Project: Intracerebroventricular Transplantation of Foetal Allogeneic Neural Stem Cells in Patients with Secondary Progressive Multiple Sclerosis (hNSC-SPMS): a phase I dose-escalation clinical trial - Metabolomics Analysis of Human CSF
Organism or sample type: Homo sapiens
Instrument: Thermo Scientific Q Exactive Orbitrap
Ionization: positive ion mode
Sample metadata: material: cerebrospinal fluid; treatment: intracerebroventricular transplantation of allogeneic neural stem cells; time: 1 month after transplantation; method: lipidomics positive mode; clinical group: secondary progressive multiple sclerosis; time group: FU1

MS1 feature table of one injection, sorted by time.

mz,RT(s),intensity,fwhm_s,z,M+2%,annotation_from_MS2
207.0315,73,2.0e6,7,1,9,
406.1379,73,2.0e6,5,1,19,
283.0474,73,1.9e6,6,-,-,
226.0419,73,1.8e6,7,1,6,
192.0505,73,1.8e6,5,-,-,
269.0689,73,1.7e6,7,-,-,
251.1491,73,1.7e6,6,1,6,
338.1085,73,1.7e6,6,1,13,
252.0171,73,1.7e6,7,-,-,
169.0346,73,1.6e6,6,-,-,
415.1269,73,1.5e6,6,1,15,
283.0303,73,1.5e6,6,-,-,
323.0766,73,1.4e6,6,-,-,
267.0896,73,1.4e6,9,-,-,
227.0394,73,1.4e6,7,-,-,
289.0587,73,1.1e6,7,-,-,
210.1017,73,9.0e5,6,-,-,
324.0738,73,8.7e5,6,1,-,
271.0480,73,8.5e5,7,-,-,
359.1188,73,8.3e5,6,1,13,
193.0710,73,8.0e5,6,-,-,
266.0692,73,6.9e5,7,-,-,
420.1534,73,6.1e5,6,1,-,
228.0210,73,5.6e5,7,-,-,
331.1055,73,5.6e5,10,-,-,
357.1394,73,5.5e5,6,1,19,
329.1263,73,5.3e5,11,1,14,
393.1057,73,5.3e5,5,-,-,
302.0568,73,5.2e5,6,-,-,
250.0554,73,5.1e5,7,-,-,
213.0607,73,5.0e5,6,-,-,
249.0575,73,4.8e5,7,-,-,
343.0889,73,4.6e5,6,-,-,
265.0892,73,4.6e5,7,-,-,
229.0188,73,4.5e5,7,-,-,
471.1019,73,4.5e5,5,-,-,
433.0753,73,4.4e5,5,-,-,
212.0809,73,4.0e5,6,-,-,
150.0443,73,3.8e5,5,-,-,
375.0934,73,3.7e5,6,-,-,
251.0367,73,3.7e5,7,-,-,
168.0549,73,3.6e5,5,-,-,
174.0400,73,3.5e5,5,-,-,
415.0868,73,3.4e5,6,-,-,
287.0967,73,3.4e5,7,-,-,
230.0004,73,3.3e5,6,-,-,
408.1172,74,1.5e6,5,1,13,
391.0905,74,1.1e6,9,1,18,
433.1376,74,4.7e5,5,1,20,
359.0280,74,4.4e5,6,1,-,
355.2839,75,1.2e6,11,1,-,
395.2764,75,5.4e5,7,1,-,
184.0818,76,1.5e6,108,-,-,
325.2346,89,6.9e5,5,-,-,
336.3256,92,6.3e5,6,1,-,
463.1298,93,1.2e8,6,1,25,C23H22F3N2O3S+
445.1194,93,6.3e7,6,1,22,
480.1565,93,3.0e7,6,1,24,
485.1119,93,2.4e7,6,1,23,
429.0882,93,7.7e6,6,1,19,
508.1879,93,6.2e6,10,1,23,
501.0857,93,5.2e6,9,1,34,
521.1831,93,3.2e6,6,1,24,
241.0739,93,2.7e6,6,-,-,
494.1721,93,1.2e6,11,-,-,
462.1461,93,8.6e5,5,-,-,
489.1064,93,6.2e5,5,-,-,
489.1452,93,5.7e5,7,1,27,
147.0657,93,5.4e5,6,-,-,
507.0949,93,5.3e5,6,1,-,
242.0727,93,4.9e5,5,-,-,
243.0708,93,3.9e5,5,-,-,
545.1201,93,3.7e5,5,1,-,
371.1008,94,1.2e8,8,1,18,
297.0821,94,1.2e8,7,1,13,
223.0634,94,1.0e8,7,1,10,
299.0614,94,5.3e7,6,-,-,
281.0505,94,2.9e7,6,-,-,
341.1083,94,2.7e7,10,1,13,
355.0694,94,2.5e7,8,1,16,
209.1022,94,2.1e7,8,1,6,
225.0426,94,2.0e7,7,1,9,
224.0624,94,1.4e7,6,1,6,
322.0773,94,1.2e7,6,-,-,
300.0607,94,9.7e6,8,-,-,
283.1208,94,9.6e6,10,-,-,
149.0447,94,7.8e6,6,1,6,
167.0553,94,7.2e6,6,1,6,
211.0814,94,6.9e6,7,1,6,
301.0580,94,6.7e6,7,-,-,
227.0218,94,6.0e6,6,-,-,
248.0586,94,5.8e6,6,1,10,
191.0916,94,5.8e6,6,1,7,
190.0712,94,5.7e6,6,1,8,
282.0495,94,4.7e6,7,1,9,
251.1490,94,4.1e6,10,1,7,
264.0899,94,3.9e6,8,1,10,
285.1001,94,3.9e6,10,-,-,
250.0378,94,3.8e6,6,-,-,
283.0473,94,3.5e6,7,1,6,
207.0313,94,3.3e6,8,1,9,
151.0240,94,3.1e6,6,-,-,
229.0012,94,3.1e6,7,-,-,
283.0302,94,2.8e6,6,-,-,
169.0345,94,2.6e6,7,1,6,
287.0794,94,2.6e6,10,-,-,
226.0421,94,2.5e6,7,1,8,
192.0504,94,2.5e6,6,1,7,
338.1086,94,2.4e6,8,1,12,
323.0765,94,2.2e6,6,-,-,
467.1237,94,2.1e6,5,1,-,
269.0688,94,1.9e6,10,-,-,
252.0171,94,1.9e6,6,-,-,
210.1017,94,1.7e6,8,1,-,
267.0895,94,1.7e6,10,-,-,
193.0710,94,1.6e6,6,-,-,
289.0587,94,1.4e6,7,-,-,
324.0737,94,1.4e6,6,1,-,
253.1283,94,1.3e6,12,1,-,
375.0944,94,1.3e6,7,1,-,
359.1188,94,1.2e6,10,1,15,
357.1395,94,1.2e6,8,1,-,
449.1136,94,1.1e6,5,1,-,
228.0210,94,9.8e5,6,-,-,
285.1172,94,9.5e5,10,1,-,
227.1125,94,9.5e5,7,-,-,
302.0568,94,9.4e5,8,1,-,
271.0480,94,9.0e5,8,-,-,
266.0691,94,8.6e5,8,-,-,
213.0607,94,7.9e5,6,-,-,
150.0443,94,6.9e5,8,-,-,
168.0548,94,6.9e5,7,-,-,
192.0911,94,6.6e5,6,-,-,
373.0794,94,6.5e5,10,-,-,
249.0574,94,6.4e5,6,-,-,
343.0892,94,6.4e5,10,-,-,
266.9977,94,6.4e5,8,-,-,
179.8771,94,6.3e5,7,-,-,
229.0188,94,6.2e5,6,-,-,
212.0809,94,6.2e5,10,-,-,
285.0095,94,5.8e5,7,-,-,
286.0994,94,5.6e5,10,1,-,
268.9780,94,5.6e5,7,-,-,
331.1054,94,5.3e5,13,1,-,
267.0342,94,5.3e5,7,-,-,
174.0400,94,5.1e5,7,-,-,
265.0892,94,4.8e5,8,-,-,
284.0290,94,4.2e5,7,-,-,
208.0316,94,4.0e5,10,-,-,
288.0784,94,3.9e5,7,-,-,
230.0004,94,3.8e5,8,-,-,
230.9980,94,3.5e5,6,-,-,
171.0138,94,3.4e5,10,-,-,
389.1112,95,4.2e7,8,1,17,
406.1378,95,1.9e6,8,1,15,
352.3206,95,1.0e6,7,1,-,
393.1045,95,4.4e5,8,1,-,
357.2996,95,3.5e5,13,1,-,
471.1018,95,3.4e5,8,-,-,
280.2633,96,8.1e5,7,1,-,
408.1172,98,1.6e6,6,1,19,
355.2839,98,1.5e6,13,1,-,
403.1271,98,1.4e6,5,1,17,
391.0904,98,1.2e6,6,1,19,
237.0791,98,1.1e6,5,-,-,
433.1376,98,6.1e5,7,1,20,
420.1533,98,5.9e5,7,1,17,
395.2763,98,5.2e5,7,1,-,
359.0282,98,5.2e5,13,1,21,
425.1088,98,4.4e5,5,-,-,
558.1340,104,1.5e6,5,-,-,
630.1729,104,7.8e5,5,1,37,
671.1990,104,5.0e5,6,1,32,
354.3362,106,8.2e5,6,1,-,
412.3893,106,5.5e5,5,1,-,
496.3395,106,3.5e5,6,-,-,LPC 16:0; C24H50NO7P [M+H]+
353.2660,107,2.0e6,4,1,-,
336.3258,107,8.1e5,15,1,-,
376.3179,107,5.5e5,6,-,-,
413.2751,107,4.1e5,4,-,-,
521.1176,107,3.8e5,12,1,-,
282.2788,109,4.6e6,5,1,-,
654.3304,109,1.5e6,5,-,-,
313.2732,109,1.2e6,6,1,-,C19H37O3+
637.3040,109,1.2e6,5,-,-,
331.2836,109,6.7e5,5,-,-,
371.1008,110,2.8e8,10,1,18,
554.1753,110,2.0e8,5,1,36,
537.1490,110,4.4e7,5,1,31,
519.1384,110,1.9e7,5,1,28,
595.2016,110,1.4e7,6,1,34,
559.1308,110,1.3e7,6,1,30,
582.2065,110,5.6e6,6,1,33,
315.0926,110,4.5e6,5,1,16,
575.1045,110,3.8e6,6,1,33,
375.0932,110,3.1e6,8,1,-,
503.1070,110,2.0e6,5,1,34,
568.1913,110,1.0e6,6,1,-,
359.0621,110,4.3e5,10,-,-,
125.1001,110,3.7e5,10,-,-,
618.1006,111,9.7e5,6,1,54,
285.2420,112,4.6e5,7,-,-,
325.2350,112,3.5e5,5,-,-,
165.0508,112,3.4e5,23,-,-,
405.1061,112,3.4e5,7,-,-,
225.0427,114,1.6e7,11,1,9,
283.1209,114,1.0e7,12,-,-,
282.0498,114,3.9e6,7,-,-,
241.0739,114,3.7e6,11,-,-,
287.0794,114,2.0e6,12,-,-,
252.0171,114,1.3e6,11,-,-,
285.1173,114,9.9e5,11,-,-,
289.0587,114,9.4e5,11,-,-,
227.1127,114,7.4e5,7,-,-,
150.0443,114,5.3e5,7,-,-,
284.0291,114,4.5e5,7,-,-,
249.0576,114,4.4e5,12,-,-,
266.0867,114,4.2e5,6,-,-,
174.0400,114,4.0e5,6,-,-,
463.1301,115,1.2e8,10,1,25,C23H22F3N2O3S+
297.0822,115,1.1e8,7,-,-,
223.0634,115,9.0e7,11,1,10,
445.1196,115,8.3e7,7,1,25,
299.0615,115,4.1e7,7,-,-,
281.0505,115,2.4e7,7,-,-,
341.1084,115,2.4e7,9,1,12,
298.0820,115,2.2e7,7,-,-,
485.1121,115,1.8e7,10,1,24,
209.1022,115,1.7e7,7,1,7,
299.0786,115,1.5e7,7,1,5,
224.0626,115,1.1e7,11,1,7,
429.0884,115,9.8e6,11,1,23,
322.0774,115,8.8e6,7,-,-,
300.0606,115,7.5e6,7,-,-,
167.0553,115,6.2e6,7,1,7,
149.0448,115,6.2e6,7,1,6,
301.0580,115,5.3e6,7,-,-,
191.0916,115,5.2e6,7,1,7,
508.1884,115,5.0e6,7,1,25,
227.0219,115,4.5e6,11,-,-,
211.0815,115,4.2e6,7,-,-,
190.0713,115,4.1e6,7,1,6,
251.1491,115,4.1e6,7,1,6,
248.0587,115,3.9e6,7,-,-,
501.0860,115,3.6e6,10,1,31,
207.0321,115,3.3e6,11,1,9,
285.1002,115,3.1e6,12,-,-,
283.0473,115,2.9e6,7,1,6,
264.0899,115,2.9e6,12,-,-,
521.1832,115,2.8e6,7,1,-,
467.1241,115,2.5e6,10,1,5,
250.0379,115,2.4e6,11,-,-,
229.0013,115,2.3e6,11,-,-,
338.1086,115,1.9e6,9,1,14,
283.0303,115,1.9e6,7,-,-,
226.0419,115,1.9e6,11,-,-,
151.0240,115,1.9e6,7,-,-,
210.1017,115,1.6e6,7,1,-,
449.1137,115,1.6e6,6,1,-,
169.0346,115,1.6e6,7,-,-,
323.0767,115,1.6e6,7,-,-,
192.0505,115,1.5e6,7,-,-,
267.0896,115,1.4e6,11,-,-,
269.0688,115,1.3e6,11,-,-,
284.1206,115,1.2e6,12,1,-,
357.1397,115,1.2e6,9,1,10,
462.1464,115,1.2e6,9,-,-,
324.0738,115,1.1e6,7,1,-,
359.1191,115,9.8e5,10,-,-,
193.0710,115,8.7e5,7,-,-,
271.0481,115,8.1e5,11,-,-,
302.0571,115,6.9e5,7,-,-,
192.0911,115,6.1e5,7,-,-,
228.0210,115,6.0e5,11,-,-,
268.9781,115,5.2e5,12,-,-,
179.8769,115,5.2e5,7,-,-,
168.0548,115,5.2e5,7,-,-,
267.0343,115,5.2e5,7,-,-,
213.0608,115,5.1e5,7,-,-,
266.0692,115,4.9e5,10,-,-,
208.0314,115,4.8e5,10,-,-,
505.0860,115,4.6e5,32,-,-,
285.0094,115,4.5e5,12,-,-,
243.0710,115,4.5e5,10,-,-,
212.0807,115,4.1e5,6,-,-,
229.0188,115,4.0e5,9,-,-,
250.0555,115,3.6e5,7,-,-,
494.1723,116,7.8e6,5,1,24,
477.1460,116,2.8e6,5,1,-,
237.0790,116,1.8e6,9,-,-,
540.1235,116,7.1e5,7,1,34,
499.1277,116,4.3e5,4,-,-,
352.3206,117,1.2e6,7,1,-,
704.1898,117,8.1e5,6,1,46,
745.2181,117,4.1e5,6,1,48,
410.3741,117,3.8e5,7,-,-,
709.1474,117,3.4e5,6,1,54,
480.1568,118,4.3e7,10,1,25,
523.1870,118,1.6e6,6,1,16,
489.1457,118,1.2e6,10,1,25,
507.0949,118,1.2e6,6,1,24,
484.1515,118,1.0e6,10,-,-,
359.0285,118,9.3e5,9,-,-,
547.2243,118,7.1e5,5,1,-,
545.1205,118,6.6e5,6,1,42,
486.1452,118,6.3e5,9,1,-,
505.1771,120,7.9e6,5,1,22,
415.0363,120,2.8e6,6,1,21,
403.1270,120,1.6e6,6,1,21,
280.2633,120,1.2e6,7,1,-,
431.0678,120,1.2e6,10,1,21,
447.0996,120,9.1e5,6,1,23,
475.0940,120,6.0e5,6,1,-,
433.1377,120,5.9e5,6,1,-,
449.0795,120,4.4e5,11,1,-,
425.1092,120,3.8e5,6,-,-,
690.1400,121,2.0e6,6,1,43,
628.1940,123,2.3e8,5,1,44,
669.2202,123,2.3e7,6,1,39,
611.1677,123,8.9e6,5,1,37,
633.1491,123,7.8e6,5,1,-,
593.1571,123,5.8e6,5,1,-,
241.0739,123,4.1e6,6,-,-,
649.1230,123,2.2e6,5,1,-,
673.2173,123,1.2e6,5,-,-,
636.1485,123,1.0e6,4,-,-,
310.3103,123,7.9e5,6,-,-,
642.2090,123,6.7e5,5,1,-,
659.2234,123,5.8e5,4,-,-,
242.0726,123,4.7e5,12,1,-,
652.1227,123,4.5e5,5,-,-,
243.0708,123,4.2e5,11,-,-,
597.1545,123,3.5e5,4,-,-,
558.1350,125,2.0e6,5,-,-,
695.3566,127,3.8e5,6,-,-,
654.3306,128,1.7e6,6,1,-,
637.3039,128,1.4e6,6,1,-,
256.2631,128,1.1e6,14,1,-,
354.3359,128,8.4e5,10,1,-,
336.3259,128,7.2e5,9,1,-,C22H42NO+
615.1425,128,6.2e5,9,1,27,
778.2093,128,5.0e5,5,1,-,
412.3885,128,3.8e5,9,-,-,
371.1008,129,3.3e8,7,1,19,
554.1754,129,2.7e8,7,1,35,
537.1490,129,5.7e7,7,1,31,
355.0694,129,4.8e7,7,1,16,
519.1384,129,2.8e7,7,1,28,
595.2017,129,1.5e7,10,1,34,
568.1908,129,1.4e7,6,1,33,
559.1309,129,1.3e7,10,1,31,
415.1269,129,8.7e6,14,1,15,
582.2065,129,6.1e6,10,1,32,
315.0926,129,5.9e6,7,-,-,
575.1045,129,3.4e6,9,1,38,
375.0933,129,3.4e6,7,1,-,
503.1070,129,3.1e6,7,1,31,
316.0920,129,1.2e6,9,-,-,
266.9974,129,1.1e6,7,1,-,
523.1331,129,8.3e5,6,1,-,
147.0656,129,8.2e5,9,-,-,
317.0890,129,7.9e5,6,-,-,
341.0528,129,7.3e5,9,1,13,
149.0445,129,5.6e5,11,-,-,
536.1656,129,4.3e5,7,-,-,
581.1139,129,3.7e5,11,1,25,
376.3173,131,3.4e5,10,-,-,
282.2788,132,5.8e6,7,1,-,
632.1713,132,2.7e6,4,1,-,
353.2660,132,2.1e6,5,1,-,
523.0970,132,1.6e6,10,1,30,
635.1269,132,1.4e6,7,1,41,
595.1363,132,1.4e6,5,1,32,
313.2732,132,1.2e6,9,1,-,
618.1009,132,1.1e6,6,1,40,
583.1544,132,7.4e5,6,1,32,
331.2836,132,6.6e5,6,1,-,
655.1939,132,4.5e5,6,1,29,
579.1026,132,4.2e5,11,1,-,
613.1444,132,3.3e5,7,-,-,
702.2124,134,5.7e7,5,1,48,
743.2388,134,9.8e6,5,1,47,
707.1674,134,1.8e6,5,1,51,
667.1756,134,1.0e6,5,1,-,
730.2438,134,7.0e5,5,1,51,
723.1423,134,6.0e5,6,1,41,
685.1862,134,4.9e5,5,1,-,
494.1724,137,9.4e6,6,1,26,
477.1461,137,4.0e6,5,1,22,
237.0790,137,2.1e6,6,-,-,
540.1237,137,1.2e6,9,1,29,
499.1279,137,7.4e5,5,1,21,
449.1150,137,6.5e5,10,-,-,
522.2040,137,4.4e5,5,-,-,
535.1993,137,3.8e5,5,-,-,
338.3414,138,3.6e6,7,1,-,
480.1568,139,4.2e7,7,1,25,
463.1302,139,4.2e7,6,1,24,
505.1771,139,1.2e7,6,1,24,
429.0883,139,8.3e6,11,1,19,
